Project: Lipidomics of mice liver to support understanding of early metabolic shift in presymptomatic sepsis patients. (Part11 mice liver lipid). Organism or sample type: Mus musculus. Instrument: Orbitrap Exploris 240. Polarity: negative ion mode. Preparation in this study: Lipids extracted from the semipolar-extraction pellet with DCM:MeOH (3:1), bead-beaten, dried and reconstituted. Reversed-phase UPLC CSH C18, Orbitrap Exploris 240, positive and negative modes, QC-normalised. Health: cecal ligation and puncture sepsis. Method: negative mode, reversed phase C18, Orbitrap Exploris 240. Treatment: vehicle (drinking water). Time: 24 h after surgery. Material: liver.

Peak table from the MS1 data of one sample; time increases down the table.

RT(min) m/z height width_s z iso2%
9.78 713.512 9.7e4 23 1 -
9.78 1124.460 8.0e4 16 - -
9.80 249.978 3.6e5 3 - -
9.80 235.926 2.9e5 4 - -
9.80 239.949 2.5e5 7 - -
9.80 225.897 1.4e5 6 - -
9.80 229.921 1.3e5 14 - -
9.80 217.866 1.3e5 16 - -
9.80 241.946 9.4e4 5 - -
9.80 274.960 9.4e4 15 - -
9.80 992.072 7.8e4 6 - -
9.80 775.549 7.7e4 13 - -
9.80 205.988 7.5e4 5 - -
9.81 817.558 3.4e5 11 1 -
9.81 1188.513 8.1e4 18 - -
9.81 870.578 6.4e4 9 - -
9.82 504.135 1.2e5 15 - -
9.82 212.911 9.6e4 11 - -
9.82 308.908 8.5e4 18 - -
9.82 977.152 6.7e4 9 1 75
9.82 313.968 6.5e4 7 - -
9.83 963.119 1.2e5 8 1 85
9.83 1037.119 8.9e4 8 - -
9.83 884.542 6.4e4 8 1 -
9.85 948.594 1.6e5 12 1 21
9.85 1010.565 1.0e5 11 1 -
9.85 1038.120 9.6e4 7 1 -
9.85 543.224 7.5e4 13 - -
9.85 1071.167 6.8e4 9 1 93
9.86 502.137 1.5e5 16 1 -
9.86 1078.553 6.5e4 10 1 -
9.87 221.842 3.0e5 14 - -
9.87 215.868 1.7e5 15 - -
9.87 261.892 1.5e5 13 - -
9.87 492.109 1.1e5 12 1 85
9.87 231.918 7.4e4 14 - -
9.87 209.834 6.8e4 14 - -
9.87 303.939 6.4e4 11 - -
9.89 321.904 8.0e4 17 - -
9.90 263.889 9.0e4 14 - -
9.90 220.814 6.3e4 9 - -
9.91 372.901 1.8e5 14 - -
9.91 638.834 7.1e4 12 - -
9.91 576.863 7.0e4 11 - -
9.92 242.943 3.9e5 14 - -
9.92 310.931 1.7e5 13 - -
9.92 255.822 1.2e5 11 - -
9.92 502.859 1.1e5 13 - -
9.92 570.846 1.1e5 12 - -
9.92 294.885 1.1e5 14 - -
9.94 207.837 2.0e5 13 - -
9.94 205.840 1.9e5 13 - -
9.94 508.876 1.2e5 12 - -
9.94 257.819 1.2e5 11 - -
9.94 218.817 7.1e4 8 - -
9.95 440.889 2.3e5 13 - -
9.95 434.872 1.0e5 15 - -
9.95 226.966 8.1e4 13 - -
9.95 232.915 6.7e4 12 - -
9.96 378.918 1.4e5 13 - -
9.97 288.936 2.2e5 15 1 -
9.97 892.606 7.3e4 12 - -
9.98 254.957 1.8e5 17 - -
10.00 271.007 1.9e5 40 - -
10.00 203.978 7.9e4 22 - -
10.00 1148.466 7.1e4 16 - -
10.01 748.528 8.2e4 11 1 -
10.03 348.984 7.5e4 7 - -
10.03 896.496 6.4e4 11 - -
10.04 890.550 2.0e5 15 - -
10.04 222.028 1.0e5 20 - -
10.04 1098.530 9.1e4 15 - -
10.04 318.023 7.8e4 26 - -
10.04 258.952 6.8e4 26 - -
10.04 449.312 6.6e4 8 - -
10.05 968.572 1.6e5 16 - -
10.05 984.207 8.0e4 11 1 56
10.05 1227.486 7.1e4 20 - -
10.05 1180.485 6.9e4 18 1 -
10.06 915.560 3.1e5 15 - -
10.06 1017.523 1.2e5 11 - -
10.06 980.520 1.1e5 14 - -
10.06 965.574 1.1e5 13 - -
10.06 849.588 8.0e4 14 - -
10.06 1024.525 7.4e4 5 - -
10.06 1160.501 7.2e4 14 - -
10.06 1080.546 6.6e4 14 - -
10.07 1090.507 3.0e5 16 - -
10.07 978.524 1.5e5 13 - -
10.07 1060.555 1.4e5 14 - -
10.07 884.557 1.4e5 12 - -
10.07 1045.518 1.4e5 15 - -
10.07 1021.516 1.4e5 14 1 -
10.07 952.521 1.3e5 13 1 30
10.07 743.139 1.1e5 10 1 74
10.07 608.526 1.1e5 9 - -
10.07 1089.505 9.5e4 18 - -
10.07 843.568 8.6e4 12 - -
10.07 1102.476 8.2e4 17 - -
10.07 834.525 7.6e4 9 - -
10.07 983.207 7.0e4 10 - -
10.07 1014.561 6.9e4 15 - -
10.07 417.207 6.4e4 18 - -
10.08 555.384 2.4e5 8 1 -
10.08 201.071 9.8e4 13 - -
10.08 596.102 6.6e4 7 - -
10.09 848.583 2.3e5 14 - -
10.09 1034.554 2.1e5 18 1 -
10.09 203.087 2.1e5 15 - -
10.09 956.536 2.0e5 15 1 46
10.09 1030.540 1.7e5 15 - -
10.09 805.103 1.7e5 9 - -
10.10 1096.524 4.0e5 18 - -
10.10 944.570 3.3e5 13 1 36
10.10 950.524 2.9e5 16 1 -
10.10 803.105 2.7e5 9 - -
10.10 889.552 2.2e5 16 - -
10.10 1158.494 2.2e5 17 1 -
10.10 966.505 1.6e5 14 1 30
10.10 972.520 1.3e5 16 - -
10.10 770.569 1.1e5 10 - -
10.10 1013.561 1.1e5 16 - -
10.10 879.142 1.0e5 8 1 -
10.10 1050.525 1.0e5 17 - -
10.10 993.571 1.0e5 15 - -
10.10 207.651 8.0e4 11 - -
10.10 297.003 7.1e4 36 - -
10.10 905.534 6.3e4 16 - -
10.11 1091.510 1.8e5 14 - -
10.11 595.101 1.2e5 8 - -
10.11 1046.516 1.1e5 15 - -
10.11 203.074 1.0e5 12 - -
10.11 891.551 8.7e4 14 - -
10.11 921.152 7.0e4 7 1 85
10.12 916.565 1.5e5 12 - -
10.12 976.522 1.1e5 12 - -
10.12 1122.527 8.2e4 15 1 -
10.12 1007.163 7.9e4 10 - -
10.12 1076.536 7.2e4 12 - -
10.12 975.524 7.0e4 13 - -
10.12 1094.524 6.8e4 12 - -
10.13 830.695 2.9e5 13 - -
10.13 804.107 2.2e5 9 - -
10.13 1097.528 2.1e5 16 - -
10.13 977.534 1.6e5 12 - -
10.13 1044.509 1.6e5 14 - -
10.13 465.247 1.3e5 28 - -
10.13 979.526 1.1e5 10 - -
10.13 1035.493 8.3e4 17 - -
10.13 1061.558 6.9e4 15 - -
10.13 1220.463 6.5e4 18 - -
10.13 994.573 6.5e4 5 - -
10.14 962.554 3.1e5 15 1 -
10.14 830.674 2.1e5 12 - -
10.14 964.571 1.8e5 14 - -
10.14 806.105 9.6e4 5 1 -
10.14 940.510 8.1e4 10 - -
10.14 535.288 7.6e4 22 - -
10.14 1079.187 6.5e4 9 1 85
10.15 982.539 2.2e5 15 1 -
10.15 1018.511 2.1e5 17 1 45
10.15 1164.512 1.3e5 17 - -
10.15 1112.497 1.1e5 18 1 -
10.15 239.903 7.7e4 20 - -
10.15 1087.501 7.5e4 18 - -
10.17 1074.527 7.6e4 17 - -
10.18 992.566 2.0e5 14 - -
10.18 1012.559 1.5e5 16 - -
10.18 1034.489 1.2e5 17 - -
10.18 467.189 7.6e4 19 - -
10.18 1092.512 7.3e4 17 - -
10.18 300.003 6.7e4 26 - -
10.19 1226.481 1.2e5 20 - -
10.19 1086.497 1.1e5 18 - -
10.19 1008.164 7.3e4 11 - -
10.20 1024.525 7.4e4 10 1 53
10.20 954.122 6.4e4 12 - -
10.21 254.957 1.7e5 13 - -
10.21 986.566 7.3e4 13 - -
10.21 1165.516 7.0e4 19 - -
10.21 362.934 6.3e4 18 - -
10.22 228.960 2.3e5 42 - -
10.22 204.974 2.3e5 36 - -
10.22 924.594 1.5e5 12 1 -
10.22 784.511 1.1e5 14 - -
10.22 973.523 8.8e4 16 1 -
10.22 953.122 6.4e4 12 - -
10.23 313.054 1.1e5 13 - -
10.23 846.480 6.8e4 13 - -
10.25 221.842 3.3e5 11 - -
10.25 205.840 2.4e5 10 - -
10.25 261.892 1.5e5 11 - -
10.25 229.874 1.4e5 14 - -
10.25 229.920 1.3e5 13 - -
10.25 263.889 1.1e5 10 - -
10.25 271.921 8.9e4 15 - -
10.25 313.968 8.0e4 5 - -
10.25 303.939 6.5e4 9 - -
10.28 508.876 1.1e5 11 - -
10.28 209.834 7.2e4 9 - -
